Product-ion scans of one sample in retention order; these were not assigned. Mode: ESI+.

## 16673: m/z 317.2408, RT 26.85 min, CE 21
81.898 | 141 / 99.979 | 131 / 101.031 | 142 / 102.128 | 1000 / 223.811 | 133 / 304.372 | 157

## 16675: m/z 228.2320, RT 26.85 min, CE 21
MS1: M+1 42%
163.897 | 15 / 168.175 | 54 / 228.232 | 1000

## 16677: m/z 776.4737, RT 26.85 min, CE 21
89.060 | 120 / 102.128 | 96 / 105.070 | 215 / 108.090 | 97 / 133.086 | 169 / 215.105 | 79 / 241.093 | 78 / 297.810 | 83 / 312.334 | 78 / 551.322 | 97 / 630.488 | 90 / 667.039 | 88 / 757.311 | 87 / 776.472 | 1000

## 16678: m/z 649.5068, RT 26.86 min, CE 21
70.054 | 147 / 71.912 | 170 / 96.050 | 144 / 102.127 | 256 / 134.853 | 141 / 160.211 | 173 / 174.836 | 159 / 203.086 | 1000 / 240.023 | 149 / 329.240 | 173 / 339.418 | 181 / 617.271 | 169

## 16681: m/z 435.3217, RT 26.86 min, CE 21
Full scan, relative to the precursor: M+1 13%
55.924 | 1000 / 111.989 | 929 / 225.993 | 859 / 331.890 | 830

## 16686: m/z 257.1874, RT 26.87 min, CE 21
88.076 | 95 / 257.188 | 1000

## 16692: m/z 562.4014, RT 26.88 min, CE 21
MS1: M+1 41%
88.112 | 1000 / 290.058 | 64 / 388.929 | 66 / 562.400 | 195

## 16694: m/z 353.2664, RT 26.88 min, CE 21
55.969 | 37 / 69.008 | 32 / 80.948 | 88 / 129.153 | 36 / 158.964 | 53 / 206.058 | 37 / 215.099 | 39 / 248.958 | 34 / 250.231 | 34 / 353.267 | 1000

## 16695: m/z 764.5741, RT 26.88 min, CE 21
84.904 | 75 / 102.128 | 1000 / 286.091 | 76 / 563.065 | 85 / 739.218 | 87 / 764.573 | 406

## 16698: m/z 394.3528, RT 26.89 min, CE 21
89.060 | 248 / 203.086 | 1000 / 260.037 | 154 / 377.326 | 387 / 394.348 | 563

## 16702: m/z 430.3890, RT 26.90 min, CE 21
60.081 | 62 / 64.977 | 61 / 69.037 | 35 / 98.984 | 59 / 120.989 | 36 / 127.995 | 39 / 148.896 | 40 / 158.964 | 519 / 203.085 | 168 / 311.294 | 536 / 427.119 | 37 / 430.389 | 1000

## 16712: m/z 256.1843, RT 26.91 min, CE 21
88.076 | 96 / 256.184 | 1000

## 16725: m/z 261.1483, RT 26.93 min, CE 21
261.112 | 259 / 261.131 | 1000 / 261.160 | 208 / 261.197 | 161 / 261.222 | 289

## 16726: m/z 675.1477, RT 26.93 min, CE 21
88.112 | 103 / 90.091 | 96 / 94.918 | 70 / 95.013 | 79 / 126.053 | 91 / 214.943 | 98 / 218.959 | 84 / 224.020 | 260 / 423.366 | 93 / 426.180 | 112 / 675.147 | 1000

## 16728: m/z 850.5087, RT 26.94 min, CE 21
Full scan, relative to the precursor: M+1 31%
114.068 | 65 / 125.959 | 63 / 127.931 | 65 / 193.949 | 60 / 222.107 | 56 / 317.058 | 69 / 443.170 | 405 / 499.233 | 119 / 555.294 | 180 / 609.233 | 126 / 850.509 | 1000

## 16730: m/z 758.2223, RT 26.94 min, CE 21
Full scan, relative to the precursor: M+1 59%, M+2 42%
149.045 | 79 / 167.056 | 63 / 184.073 | 64 / 203.086 | 152 / 221.086 | 40 / 239.095 | 77 / 281.052 | 133 / 299.062 | 341 / 355.071 | 124 / 359.028 | 193 / 415.036 | 112 / 429.088 | 170 / 503.108 | 154 / 758.221 | 1000

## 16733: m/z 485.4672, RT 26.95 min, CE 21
63.011 | 269 / 94.919 | 230 / 102.128 | 1000 / 310.661 | 241

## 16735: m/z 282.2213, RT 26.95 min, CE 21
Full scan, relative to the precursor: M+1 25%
50.027 | 22 / 82.920 | 26 / 132.127 | 24 / 265.254 | 37 / 282.222 | 1000

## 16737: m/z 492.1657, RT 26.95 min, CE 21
85.101 | 47 / 94.051 | 11 / 102.128 | 1000 / 158.964 | 30 / 224.020 | 13 / 283.019 | 14 / 339.655 | 10 / 391.284 | 16 / 478.764 | 11 / 492.166 | 59

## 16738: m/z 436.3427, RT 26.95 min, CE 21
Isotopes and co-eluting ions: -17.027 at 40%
53.978 | 816 / 60.081 | 1000 / 213.979 | 746 / 335.057 | 780

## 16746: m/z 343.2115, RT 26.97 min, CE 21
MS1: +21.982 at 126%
144.835 | 795 / 162.130 | 731 / 185.087 | 761 / 198.118 | 1000 / 325.220 | 868

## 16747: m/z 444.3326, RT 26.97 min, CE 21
74.097 | 620 / 119.017 | 372 / 122.131 | 437 / 128.076 | 395 / 177.197 | 434 / 184.788 | 416 / 226.798 | 429 / 359.028 | 827 / 429.089 | 555 / 430.924 | 458 / 444.339 | 1000

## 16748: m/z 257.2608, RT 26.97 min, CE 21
88.076 | 1000

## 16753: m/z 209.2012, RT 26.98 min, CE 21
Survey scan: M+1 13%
149.023 | 37 / 167.034 | 6 / 209.201 | 1000

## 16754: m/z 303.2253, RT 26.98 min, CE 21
102.128 | 1000 / 119.062 | 114 / 167.156 | 111 / 208.797 | 109

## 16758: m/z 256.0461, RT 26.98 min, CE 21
256.047 | 6 / 256.184 | 53 / 256.263 | 1000

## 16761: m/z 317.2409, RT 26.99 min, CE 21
63.580 | 135 / 67.321 | 142 / 72.233 | 136 / 72.657 | 131 / 81.331 | 132 / 86.534 | 126 / 102.128 | 1000 / 115.028 | 145 / 251.673 | 139

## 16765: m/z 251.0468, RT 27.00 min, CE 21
111.850 | 42 / 218.775 | 41 / 236.974 | 42 / 251.047 | 1000

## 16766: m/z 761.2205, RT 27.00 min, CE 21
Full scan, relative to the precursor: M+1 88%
158.964 | 96 / 174.192 | 66 / 184.073 | 1000 / 225.900 | 70 / 299.063 | 94 / 300.061 | 78 / 301.059 | 78 / 302.061 | 70 / 351.984 | 68 / 392.915 | 81 / 506.106 | 68 / 578.978 | 75 / 761.221 | 879

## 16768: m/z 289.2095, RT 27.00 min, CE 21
74.037 | 192 / 75.007 | 137 / 88.112 | 635 / 90.977 | 396 / 97.082 | 125 / 158.964 | 450 / 203.085 | 1000 / 220.934 | 298 / 232.286 | 149 / 257.266 | 260

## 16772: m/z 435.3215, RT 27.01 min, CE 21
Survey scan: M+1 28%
97.014 | 442 / 202.090 | 1000 / 265.037 | 484 / 350.061 | 386 / 435.323 | 537

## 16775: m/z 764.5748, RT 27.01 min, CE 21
82.889 | 177 / 96.010 | 169 / 102.128 | 1000 / 122.886 | 190 / 158.964 | 267 / 247.252 | 188 / 342.109 | 211 / 375.058 | 169 / 519.976 | 175 / 554.764 | 188 / 620.084 | 215

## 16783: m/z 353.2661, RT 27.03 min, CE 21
56.987 | 20 / 62.081 | 19 / 80.948 | 68 / 133.937 | 22 / 134.079 | 19 / 145.003 | 18 / 186.943 | 20 / 303.915 | 17 / 353.266 | 1000

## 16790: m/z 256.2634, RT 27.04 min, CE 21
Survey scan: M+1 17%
256.046 | 7 / 256.184 | 54 / 256.263 | 1000

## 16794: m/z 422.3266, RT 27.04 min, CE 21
52.055 | 1000 / 130.852 | 929 / 323.726 | 980 / 331.328 | 998

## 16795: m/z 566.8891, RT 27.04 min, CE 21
88.112 | 683 / 158.964 | 1000 / 215.017 | 581 / 269.992 | 660 / 366.847 | 659 / 404.810 | 602 / 430.911 | 696 / 467.701 | 715 / 517.188 | 586

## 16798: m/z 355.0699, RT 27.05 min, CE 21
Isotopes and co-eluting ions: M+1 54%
60.981 | 56 / 73.047 | 198 / 82.945 | 89 / 215.255 | 71 / 285.009 | 150 / 285.100 | 61 / 287.988 | 57 / 355.070 | 1000

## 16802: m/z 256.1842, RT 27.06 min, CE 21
88.076 | 99 / 256.184 | 1000

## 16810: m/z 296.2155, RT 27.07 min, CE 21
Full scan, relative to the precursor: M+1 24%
125.107 | 242 / 134.009 | 10 / 181.140 | 10 / 207.186 | 472 / 296.216 | 1000

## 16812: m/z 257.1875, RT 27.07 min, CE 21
256.263 | 53 / 257.049 | 6 / 257.188 | 52 / 257.267 | 1000

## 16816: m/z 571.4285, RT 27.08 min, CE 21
67.931 | 169 / 89.060 | 505 / 133.086 | 358 / 186.797 | 163 / 201.251 | 151 / 406.320 | 160 / 419.293 | 167 / 444.366 | 159 / 571.426 | 1000

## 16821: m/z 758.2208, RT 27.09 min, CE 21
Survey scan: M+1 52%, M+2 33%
149.045 | 85 / 184.074 | 71 / 221.084 | 71 / 225.043 | 57 / 239.095 | 49 / 281.051 | 135 / 299.061 | 284 / 341.018 | 65 / 355.069 | 91 / 359.028 | 140 / 415.036 | 114 / 429.089 | 117 / 503.108 | 109 / 758.221 | 1000

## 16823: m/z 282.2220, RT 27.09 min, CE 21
77.059 | 13 / 99.984 | 16 / 200.790 | 14 / 222.062 | 13 / 265.253 | 15 / 282.222 | 1000

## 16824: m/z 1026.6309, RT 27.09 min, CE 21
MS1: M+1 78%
169.793 | 81 / 283.132 | 98 / 314.797 | 90 / 361.971 | 90 / 563.228 | 329 / 592.751 | 97 / 619.289 | 277 / 675.352 | 289 / 731.415 | 429 / 785.352 | 117 / 1026.626 | 1000

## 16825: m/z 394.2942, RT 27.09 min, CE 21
68.085 | 628 / 71.085 | 1000 / 108.104 | 683 / 111.108 | 617 / 137.170 | 597 / 138.042 | 742 / 150.027 | 756 / 242.185 | 621 / 394.300 | 997

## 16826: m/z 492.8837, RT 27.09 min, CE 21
85.101 | 38 / 102.128 | 1000 / 103.131 | 38 / 145.906 | 13 / 158.964 | 24 / 206.831 | 14 / 349.334 | 14 / 391.282 | 17

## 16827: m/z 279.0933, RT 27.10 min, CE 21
57.070 | 61 / 71.086 | 76 / 149.023 | 1000 / 167.034 | 388 / 279.093 | 174

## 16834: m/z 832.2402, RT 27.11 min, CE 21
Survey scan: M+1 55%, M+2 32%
158.964 | 68 / 221.085 | 102 / 239.096 | 107 / 281.052 | 94 / 299.062 | 208 / 341.020 | 67 / 355.070 | 500 / 359.028 | 88 / 374.958 | 49 / 409.761 | 55 / 415.036 | 99 / 429.086 | 68 / 745.480 | 59 / 832.241 | 1000

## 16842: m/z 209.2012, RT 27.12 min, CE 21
127.123 | 5 / 149.023 | 55 / 167.034 | 8 / 202.090 | 6 / 209.201 | 1000

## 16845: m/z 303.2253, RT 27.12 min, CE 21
75.898 | 186 / 102.128 | 1000 / 133.871 | 174 / 150.898 | 177 / 200.025 | 166 / 203.086 | 882 / 298.162 | 175

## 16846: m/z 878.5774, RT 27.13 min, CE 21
213.259 | 62 / 415.175 | 385 / 471.237 | 376 / 527.299 | 321 / 554.303 | 58 / 563.225 | 162 / 581.238 | 215 / 583.363 | 80 / 619.289 | 111 / 637.302 | 104 / 675.354 | 142 / 731.413 | 126 / 749.426 | 130 / 878.576 | 1000

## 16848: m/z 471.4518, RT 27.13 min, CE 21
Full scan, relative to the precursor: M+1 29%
57.932 | 289 / 77.073 | 317 / 84.966 | 320 / 88.112 | 1000 / 93.876 | 312 / 102.128 | 888 / 173.854 | 310 / 182.130 | 319 / 198.910 | 302 / 265.986 | 342 / 304.103 | 330 / 373.074 | 318

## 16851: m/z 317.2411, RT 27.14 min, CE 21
78.941 | 212 / 102.128 | 1000 / 103.008 | 186 / 285.298 | 483 / 299.162 | 295

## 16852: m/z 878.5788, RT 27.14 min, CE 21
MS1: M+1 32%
181.958 | 463 / 268.988 | 457 / 289.850 | 493 / 415.176 | 600 / 416.178 | 1000 / 472.239 | 558 / 527.302 | 744 / 528.303 | 683 / 607.918 | 445 / 620.295 | 674 / 648.897 | 462 / 732.423 | 664 / 775.356 | 487

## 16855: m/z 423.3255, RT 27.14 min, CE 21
86.993 | 33 / 187.123 | 29 / 221.926 | 29 / 357.869 | 33 / 423.326 | 1000

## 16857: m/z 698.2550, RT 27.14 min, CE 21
80.974 | 205 / 108.053 | 205 / 161.833 | 198 / 165.068 | 228 / 221.084 | 454 / 239.095 | 263 / 295.103 | 343 / 314.212 | 192 / 382.276 | 228 / 443.935 | 209 / 698.253 | 1000

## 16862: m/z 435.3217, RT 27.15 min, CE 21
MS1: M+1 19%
97.060 | 199 / 186.128 | 177 / 202.078 | 1000 / 205.870 | 197 / 435.328 | 467

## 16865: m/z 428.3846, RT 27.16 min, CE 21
145.126 | 148 / 187.080 | 147 / 202.078 | 1000 / 273.898 | 151 / 307.695 | 179 / 348.306 | 155 / 359.029 | 440 / 374.171 | 151

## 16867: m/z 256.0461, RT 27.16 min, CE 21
194.009 | 639 / 202.078 | 281 / 256.046 | 1000

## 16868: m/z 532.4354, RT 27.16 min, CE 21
142.123 | 599 / 202.078 | 1000 / 325.677 | 201 / 382.772 | 175 / 471.336 | 195 / 525.912 | 177

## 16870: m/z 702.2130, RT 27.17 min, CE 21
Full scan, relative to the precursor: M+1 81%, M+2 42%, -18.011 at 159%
158.964 | 223 / 179.952 | 152 / 202.078 | 1000 / 223.064 | 278 / 297.083 | 268 / 355.070 | 859 / 359.030 | 343 / 371.102 | 678 / 390.137 | 146 / 420.396 | 148 / 429.089 | 363 / 445.120 | 637 / 468.226 | 175 / 702.214 | 453

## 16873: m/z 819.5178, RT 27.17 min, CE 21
91.984 | 151 / 98.916 | 155 / 202.078 | 1000 / 203.082 | 269 / 495.084 | 184

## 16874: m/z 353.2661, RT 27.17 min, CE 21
50.067 | 150 / 80.948 | 621 / 158.964 | 335 / 202.078 | 1000 / 218.205 | 153 / 223.242 | 159 / 239.199 | 147 / 351.100 | 171 / 353.267 | 947

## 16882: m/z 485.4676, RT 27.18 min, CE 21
70.022 | 155 / 102.128 | 925 / 107.984 | 174 / 111.098 | 180 / 202.078 | 1000 / 203.084 | 271 / 217.018 | 164 / 229.287 | 175

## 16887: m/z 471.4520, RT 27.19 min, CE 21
52.243 | 561 / 55.779 | 546 / 80.948 | 540 / 102.128 | 1000 / 388.385 | 522

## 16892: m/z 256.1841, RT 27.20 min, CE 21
88.076 | 21 / 194.009 | 81 / 256.184 | 1000

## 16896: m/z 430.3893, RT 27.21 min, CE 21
60.081 | 184 / 64.978 | 98 / 98.984 | 104 / 158.964 | 1000 / 199.935 | 57 / 222.221 | 59 / 226.998 | 66 / 311.294 | 115 / 320.918 | 74 / 337.914 | 63 / 360.029 | 67 / 361.027 | 71 / 430.389 | 218

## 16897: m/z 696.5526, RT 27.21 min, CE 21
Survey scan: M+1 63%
158.964 | 485 / 413.267 | 1000 / 560.869 | 495 / 642.158 | 212 / 657.226 | 217

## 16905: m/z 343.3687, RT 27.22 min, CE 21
82.984 | 1000 / 157.104 | 842 / 190.003 | 854 / 225.038 | 965 / 338.783 | 852

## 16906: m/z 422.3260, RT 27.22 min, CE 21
50.056 | 673 / 66.000 | 689 / 110.946 | 668 / 149.023 | 1000 / 236.134 | 757 / 274.780 | 640 / 281.929 | 694 / 391.285 | 826

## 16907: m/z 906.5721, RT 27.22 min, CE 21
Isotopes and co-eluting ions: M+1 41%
219.175 | 69 / 221.084 | 27 / 299.062 | 29 / 341.020 | 31 / 355.069 | 79 / 429.087 | 50 / 443.169 | 560 / 499.233 | 145 / 555.294 | 144 / 563.227 | 93 / 591.224 | 149 / 609.232 | 317 / 611.357 | 45 / 906.573 | 1000

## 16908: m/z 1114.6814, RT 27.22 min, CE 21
202.090 | 424 / 237.112 | 744 / 271.219 | 208 / 293.174 | 519 / 378.319 | 170 / 675.722 | 204 / 860.202 | 205 / 1114.672 | 1000

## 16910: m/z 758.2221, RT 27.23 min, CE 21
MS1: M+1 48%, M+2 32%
149.045 | 64 / 167.056 | 37 / 184.073 | 48 / 221.084 | 60 / 239.095 | 74 / 281.051 | 120 / 299.062 | 262 / 344.977 | 37 / 355.070 | 98 / 359.028 | 166 / 415.036 | 122 / 429.088 | 97 / 503.107 | 135 / 758.222 | 1000

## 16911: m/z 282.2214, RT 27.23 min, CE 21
86.025 | 14 / 102.854 | 13 / 221.195 | 13 / 246.920 | 16 / 251.092 | 14 / 282.222 | 1000

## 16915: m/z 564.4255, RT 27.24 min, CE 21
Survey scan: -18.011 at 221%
117.844 | 884 / 158.964 | 991 / 188.208 | 776 / 279.080 | 1000 / 496.339 | 946 / 526.956 | 860 / 555.858 | 875

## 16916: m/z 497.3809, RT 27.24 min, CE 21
60.974 | 101 / 61.022 | 95 / 95.964 | 117 / 120.107 | 99 / 158.964 | 132 / 246.730 | 116 / 263.169 | 107 / 272.935 | 96 / 413.268 | 164 / 465.500 | 115 / 497.383 | 1000

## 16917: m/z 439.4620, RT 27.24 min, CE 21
141.906 | 715 / 250.298 | 1000 / 256.848 | 864 / 383.142 | 856

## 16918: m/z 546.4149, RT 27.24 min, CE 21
102.128 | 301 / 124.166 | 310 / 152.803 | 316 / 156.139 | 1000 / 238.726 | 321 / 296.080 | 341 / 526.194 | 367

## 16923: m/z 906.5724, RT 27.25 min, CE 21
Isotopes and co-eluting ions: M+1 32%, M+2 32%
219.174 | 287 / 355.069 | 216 / 443.171 | 1000 / 444.172 | 782 / 499.234 | 244 / 500.234 | 207 / 555.294 | 285 / 556.300 | 381 / 563.229 | 263 / 564.230 | 227 / 591.224 | 268 / 592.226 | 344 / 609.232 | 395 / 610.235 | 832

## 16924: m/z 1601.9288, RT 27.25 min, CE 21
160.599 | 812 / 180.298 | 835 / 428.534 | 881 / 450.077 | 833 / 674.564 | 1000 / 749.258 | 759 / 813.729 | 949 / 848.503 | 861

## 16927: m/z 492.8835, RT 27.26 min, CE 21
85.101 | 44 / 102.128 | 1000 / 103.131 | 40 / 245.193 | 12 / 408.890 | 11

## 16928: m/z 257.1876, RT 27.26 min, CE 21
195.013 | 59 / 196.005 | 20 / 203.208 | 15 / 206.085 | 17 / 257.188 | 1000

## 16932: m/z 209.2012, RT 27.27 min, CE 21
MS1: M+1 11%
149.023 | 95 / 167.034 | 7 / 209.201 | 1000

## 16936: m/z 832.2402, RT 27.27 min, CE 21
130.110 | 61 / 149.045 | 63 / 158.964 | 56 / 221.085 | 84 / 239.096 | 93 / 281.051 | 131 / 299.062 | 197 / 355.070 | 582 / 359.029 | 108 / 413.266 | 81 / 415.035 | 73 / 530.208 | 57 / 696.853 | 68 / 832.238 | 1000

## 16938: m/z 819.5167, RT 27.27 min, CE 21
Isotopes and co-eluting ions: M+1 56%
132.072 | 703 / 155.946 | 704 / 189.089 | 698 / 248.225 | 695 / 413.267 | 1000 / 462.864 | 681 / 470.042 | 769 / 658.249 | 697 / 708.712 | 858 / 724.074 | 891

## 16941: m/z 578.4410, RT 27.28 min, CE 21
93.050 | 930 / 102.085 | 1000

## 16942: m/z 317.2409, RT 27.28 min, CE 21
58.973 | 215 / 102.128 | 1000 / 104.997 | 221 / 285.298 | 341 / 290.021 | 239

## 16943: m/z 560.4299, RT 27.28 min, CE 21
69.903 | 166 / 108.009 | 184 / 158.964 | 1000 / 170.154 | 215 / 424.896 | 261 / 502.910 | 164

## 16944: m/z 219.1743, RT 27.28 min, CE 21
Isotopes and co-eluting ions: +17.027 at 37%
57.930 | 19 / 61.037 | 18 / 91.864 | 23 / 182.872 | 20 / 214.014 | 19 / 219.174 | 1000

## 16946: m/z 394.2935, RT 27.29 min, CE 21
57.070 | 272 / 71.086 | 388 / 149.023 | 794 / 150.027 | 904 / 151.029 | 587 / 152.031 | 309 / 195.123 | 371 / 209.118 | 303 / 394.299 | 1000

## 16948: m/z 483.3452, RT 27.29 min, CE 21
80.948 | 601 / 270.087 | 197 / 367.262 | 390 / 371.220 | 204 / 427.284 | 653 / 483.342 | 1000

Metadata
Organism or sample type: Homo sapiens; human cytomegalovirus
MS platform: Thermo Orbitrap Exploris 240
Study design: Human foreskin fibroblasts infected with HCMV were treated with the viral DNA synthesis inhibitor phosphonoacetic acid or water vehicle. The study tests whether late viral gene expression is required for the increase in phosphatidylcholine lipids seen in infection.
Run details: treatment: HCMV infection with vehicle (water); material: cultured primary fibroblast cells; method: positive mode, reversed phase C18; time: 72 hours post infection; strain: primary human foreskin fibroblasts (HFF)
Title: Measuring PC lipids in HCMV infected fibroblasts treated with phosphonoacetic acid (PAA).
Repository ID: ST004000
